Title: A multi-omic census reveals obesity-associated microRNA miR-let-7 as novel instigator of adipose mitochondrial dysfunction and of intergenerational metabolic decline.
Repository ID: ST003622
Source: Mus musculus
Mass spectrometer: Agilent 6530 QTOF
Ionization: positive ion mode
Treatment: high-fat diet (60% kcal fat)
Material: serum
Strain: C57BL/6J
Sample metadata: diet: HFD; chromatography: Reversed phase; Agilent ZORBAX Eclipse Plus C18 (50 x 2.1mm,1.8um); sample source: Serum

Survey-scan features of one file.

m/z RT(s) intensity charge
443.131 238 1.2e3 -
165.112 238 1.0e3 -
128.067 238 8.3e2 -
84.960 238 7.6e2 -
296.172 238 7.0e2 -
421.148 238 3.3e3 -
231.110 238 1.9e3 -
207.983 238 6.9e2 -
993.706 238 2.5e3 -
854.933 238 1.4e3 2
133.086 239 3.4e3 -
710.360 239 3.1e3 -
710.506 239 2.3e3 -
139.053 239 2.0e3 -
733.088 239 2.0e3 -
709.654 239 2.0e3 -
733.223 239 1.9e3 -
621.563 239 1.7e3 -
377.144 239 1.2e3 -
732.944 239 1.2e3 -
460.272 239 8.6e2 -
89.060 239 2.7e3 -
323.100 239 2.3e3 -
993.507 239 2.0e3 1
993.313 239 1.8e3 1
177.111 239 1.6e3 -
827.761 239 1.6e3 -
994.100 239 1.3e3 -
284.207 239 1.2e3 -
733.511 239 1.1e3 -
855.602 239 9.1e2 -
90.508 239 1.5e3 -
621.193 239 1.4e3 -
993.915 239 1.3e3 -
223.114 239 3.4e3 -
321.152 239 3.1e3 -
413.142 239 1.8e3 -
129.054 239 1.5e3 -
539.185 239 9.8e2 -
111.043 239 9.2e2 -
